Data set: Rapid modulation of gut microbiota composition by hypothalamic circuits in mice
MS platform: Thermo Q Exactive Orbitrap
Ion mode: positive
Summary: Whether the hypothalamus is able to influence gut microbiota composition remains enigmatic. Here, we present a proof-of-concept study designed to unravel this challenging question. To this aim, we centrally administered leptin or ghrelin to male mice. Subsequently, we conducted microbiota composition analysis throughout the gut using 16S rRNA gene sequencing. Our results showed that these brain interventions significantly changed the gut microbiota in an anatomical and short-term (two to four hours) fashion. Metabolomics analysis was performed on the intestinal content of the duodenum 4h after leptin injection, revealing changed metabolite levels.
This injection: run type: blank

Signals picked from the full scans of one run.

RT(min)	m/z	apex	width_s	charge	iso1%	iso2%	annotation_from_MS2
0.21	105.0423	9.9e5	20	-	-	-	C4H6N2Na+
0.32	102.0913	5.3e5	49	-	-	-
0.38	83.0604	5.7e7	30	-	-	-
0.49	81.0448	1.5e7	51	-	-	-
0.49	132.1019	3.3e6	16	-	-	-
0.49	144.9821	2.7e6	16	-	-	-
0.49	90.0550	2.6e6	19	-	-	-
0.49	130.0863	2.6e6	29	-	-	-	C6H12NO2+
0.49	130.1590	1.8e6	16	-	-	-
0.49	116.0706	1.5e6	13	-	-	-	C5H10NO2+
0.49	64.0160	8.9e5	23	-	-	-
0.49	94.0525	4.0e5	26	-	-	-
0.70	130.1590	1.9e6	13	-	-	-
0.86	680.4798	1.1e6	10	-	-	-
0.92	84.0574	5.5e5	49	-	-	-
0.97	228.1957	7.3e6	13	-	-	-	C13H26NO2+
0.97	90.0913	3.4e6	13	-	-	-
0.97	207.1590	3.4e6	13	-	-	-
0.97	224.1855	2.6e6	13	-	-	-	C10H26NO4+
0.97	250.1775	8.0e5	16	-	-	-
0.97	104.0706	7.8e5	32	-	-	-
0.97	102.0913	6.3e5	13	-	-	-
0.97	279.0931	5.0e5	23	-	-	-
1.02	83.0604	1.2e8	36	1	0	-
1.02	81.0448	1.7e7	33	1	5	2
1.02	84.0637	6.2e6	20	-	-	-
1.02	151.0614	3.5e6	16	-	-	-
1.02	130.1590	3.3e6	16	-	-	-
1.02	100.0757	2.6e6	20	-	-	-
1.02	195.1227	2.5e6	16	-	-	-
1.02	64.0160	1.8e6	13	-	-	-
1.02	137.0458	1.4e6	32	-	-	-	C5H5N4O+
1.02	60.0447	1.2e6	13	-	-	-
1.02	217.1045	1.2e6	10	-	-	-
1.02	256.1752	1.1e6	13	-	-	-
1.02	300.2013	8.5e5	13	1	12	-
1.02	173.0784	7.9e5	13	-	-	-
1.02	130.0499	7.7e5	13	-	-	-
1.02	239.1487	7.6e5	13	-	-	-
1.02	182.9851	6.5e5	13	-	-	-
1.02	123.0552	6.1e5	42	-	-	-	C6H7N2O+
1.02	344.2275	6.1e5	13	1	16	-
1.02	79.9898	5.7e5	59	-	-	-
1.02	388.2537	5.4e5	29	1	19	-
1.02	94.0525	5.1e5	36	-	-	-
1.02	432.2800	4.6e5	13	1	25	-
1.08	107.9668	5.2e5	13	-	-	-
1.13	83.0604	5.8e7	36	1	0	-
1.13	90.0550	2.8e6	33	-	-	-
1.19	88.0757	5.9e5	55	-	-	-
1.24	132.1019	3.8e6	91	-	-	-	C6H14NO2+
1.24	130.0863	3.1e6	36	-	-	-	C6H12NO2+
1.24	116.0706	1.8e6	95	-	-	-	C5H10NO2+
1.24	244.1905	1.4e6	10	-	-	-	C13H26NO3+
1.24	88.0393	1.2e6	127	-	-	-	C3H6NO2+
1.24	86.0600	8.0e5	292	1	5	-	C4H8NO+
1.24	123.0854	4.1e5	23	-	-	-
1.30	118.0862	2.5e6	147	-	-	-	C5H12NO2+
1.30	123.0552	5.3e5	20	-	-	-	C6H7N2O+
1.30	94.0525	4.2e5	13	-	-	-
1.35	104.0706	6.6e5	23	-	-	-
1.41	144.9821	3.9e6	117	-	-	-
1.41	130.1590	2.5e6	114	-	-	-
1.41	151.0614	2.0e6	52	-	-	-	C6H7N4O+
1.41	146.9803	1.7e6	91	-	-	-
1.41	105.0423	1.6e6	52	-	-	-
1.41	217.1045	1.0e6	13	-	-	-
1.41	212.1491	9.7e5	13	-	-	-
1.41	79.9898	5.3e5	42	-	-	-
1.46	173.0784	1.4e6	13	-	-	-
1.46	151.0965	7.2e5	13	-	-	-
1.46	168.1230	6.2e5	13	-	-	-
1.52	300.2013	1.5e6	13	1	14	-
1.52	60.0447	6.4e5	20	-	-	-
1.57	344.2274	7.3e5	20	1	16	-
1.57	94.0525	4.4e5	29	-	-	-
1.62	81.0448	1.5e7	68	-	-	-	C4H5N2+
1.62	95.0604	7.6e6	101	1	6	-	C5H7N2+
1.62	90.0913	2.8e6	43	-	-	-
1.62	104.0705	5.8e5	16	-	-	-
1.62	388.2537	5.7e5	29	1	18	-
1.68	83.0604	6.1e7	46	-	-	-
1.68	130.0863	2.7e6	94	-	-	-	C6H12NO2+
1.68	102.0913	5.2e5	78	-	-	-
1.68	84.0575	5.1e5	20	-	-	-
1.73	139.0501	6.0e5	13	-	-	-
1.84	104.0705	5.0e5	13	-	-	-
1.90	90.0913	2.7e6	23	-	-	-
1.90	84.0807	1.9e6	23	-	-	-	C5H10N+
1.90	108.0682	5.6e5	23	-	-	-
1.90	84.0574	5.2e5	42	-	-	-
2.00	104.0706	5.1e5	13	-	-	-
2.00	123.0854	4.1e5	23	1	6	-
2.11	88.0757	4.9e5	32	-	-	-
2.11	94.0525	4.1e5	19	-	-	-
2.17	84.0574	4.8e5	36	-	-	-
2.28	104.0706	5.7e5	13	-	-	-
2.44	83.0604	5.6e7	29	1	5	-
2.55	123.0854	1.3e6	10	1	7	-
2.55	96.0637	4.3e5	13	-	-	-
2.60	132.1019	3.6e6	39	-	-	-
2.60	90.0913	2.9e6	49	-	-	-
2.60	90.0550	2.7e6	16	-	-	-
2.60	84.0807	2.0e6	39	-	-	-
2.60	116.0706	1.6e6	62	-	-	-	C5H10NO2+
2.60	151.0614	1.5e6	58	-	-	-	C6H7N4O+
2.60	74.0965	1.3e6	36	-	-	-
2.60	137.0458	6.2e5	62	-	-	-	C5H5N4O+
2.60	108.0682	5.7e5	33	-	-	-
2.60	104.0706	5.7e5	29	-	-	-
2.60	88.0757	5.1e5	81	-	-	-
2.60	72.0809	4.6e5	107	-	-	-
2.60	79.9898	4.4e5	42	-	-	-
2.66	83.0604	6.0e7	26	1	4	-
2.66	81.0448	1.4e7	26	1	5	1
2.66	104.1070	5.9e5	36	-	-	-	C5H14NO+
2.87	132.1019	3.5e6	23	-	-	-
2.87	84.0807	1.9e6	29	-	-	-
2.87	74.0965	1.3e6	26	-	-	-
2.87	82.0481	6.5e5	23	-	-	-
2.87	108.0682	5.6e5	32	-	-	-
2.87	84.0576	4.3e5	13	-	-	-
2.87	96.0637	4.0e5	26	-	-	-
2.93	84.0637	2.6e6	16	-	-	-
3.14	96.0637	4.4e5	45	-	-	-
3.14	94.0526	4.3e5	39	-	-	-
3.14	79.9898	4.1e5	32	-	-	-
3.20	83.0604	5.9e7	32	1	5	-
3.20	146.9803	1.5e6	49	-	-	-
3.20	82.0481	7.0e5	26	-	-	-
3.25	84.0637	2.1e6	16	-	-	-
3.58	130.1590	2.3e6	36	-	-	-
3.63	81.0448	1.6e7	19	-	-	-
3.63	132.1019	3.7e6	39	-	-	-
3.63	90.0550	2.6e6	32	-	-	-
3.63	130.0863	2.6e6	39	-	-	-	C6H12NO2+
3.63	116.0706	1.5e6	19	-	-	-	C5H10NO2+
3.63	74.0965	1.3e6	39	-	-	-
3.69	84.0574	5.3e5	36	-	-	-
3.90	105.0424	1.0e6	19	-	-	-	C4H6N2Na+
3.90	108.0682	6.1e5	52	-	-	-
3.95	84.0807	2.2e6	32	-	-	-
4.01	90.0913	2.6e6	13	-	-	-
4.01	146.9803	1.4e6	32	-	-	-
4.06	83.0604	6.2e7	78	-	-	-
4.06	130.1590	5.0e6	16	1	9	-
4.06	132.1019	3.7e6	29	-	-	-
4.06	90.0549	2.6e6	20	-	-	-
4.06	151.0614	1.5e6	29	-	-	-	C6H7N4O+
4.06	104.1069	6.4e5	23	-	-	-
4.06	102.0913	5.7e5	156	-	-	-
4.12	74.0965	1.4e6	32	-	-	-
4.12	104.0706	4.9e5	16	-	-	-
4.17	82.0481	7.2e5	52	-	-	-
4.17	94.0525	4.1e5	32	-	-	-
4.23	90.0550	2.7e6	19	-	-	-
4.33	81.0448	1.5e7	13	-	-	-
4.33	90.0549	2.7e6	10	-	-	-
4.33	116.0706	1.6e6	36	-	-	-	C5H10NO2+
4.39	90.0913	2.8e6	52	-	-	-
4.39	130.0863	2.7e6	71	-	-	-	C6H12NO2+
4.39	123.0552	6.7e5	192	-	-	-	C6H7N2O+
4.39	104.0706	6.1e5	45	-	-	-	C4H10NO2+
4.39	88.0757	5.5e5	325	-	-	-
4.39	72.0809	4.8e5	178	-	-	-
4.39	139.1190	4.1e5	403	-	-	-
4.39	79.9898	4.1e5	13	-	-	-
4.44	139.0502	4.6e5	19	1	7	-
4.49	81.0448	1.5e7	16	1	5	-
4.49	137.0458	8.3e5	49	-	-	-
4.55	118.0862	2.3e6	649	-	-	-	C5H12NO2+
4.55	151.0614	1.4e6	16	-	-	-	C6H7N4O+
4.60	90.0549	2.7e6	32	-	-	-
4.60	116.0706	1.6e6	19	-	-	-	C5H10NO2+
4.65	81.0448	1.5e7	13	1	5	-
4.87	144.9821	3.4e6	97	-	-	-
4.87	146.9803	1.5e6	39	-	-	-
4.87	150.1277	4.3e5	16	1	11	-	C10H16N+
4.92	84.0637	2.8e6	16	-	-	-
4.92	130.1590	2.1e6	26	-	-	-
4.92	116.0706	1.6e6	16	-	-	-	C5H10NO2+
4.92	151.0614	1.4e6	23	-	-	-	C6H7N4O+
4.92	94.0525	4.2e5	26	1	14	-
4.98	160.1331	1.1e6	16	1	9	-	C8H18NO2+
5.03	83.0578	5.5e5	52	-	-	-
5.03	96.0637	4.4e5	29	-	-	-
5.09	132.1019	3.7e6	58	-	-	-
5.09	144.9821	3.2e6	52	-	-	-
5.09	146.9803	1.4e6	52	-	-	-
5.09	104.0705	5.5e5	16	-	-	-
5.09	84.0578	4.3e5	26	-	-	-
5.14	116.0706	1.5e6	29	-	-	-	C5H10NO2+
5.19	83.0604	4.6e7	13	-	-	-
5.25	130.0863	2.6e6	19	-	-	-	C6H12NO2+
5.30	95.0604	7.4e6	133	1	6	-	C5H7N2+
5.35	130.1590	2.1e6	35	-	-	-
5.35	151.0614	1.6e6	52	-	-	-	C6H7N4O+
5.35	104.0706	5.5e5	22	-	-	-	C4H10NO2+
5.41	83.0604	5.9e7	26	-	-	-
5.41	81.0448	1.6e7	52	1	5	1
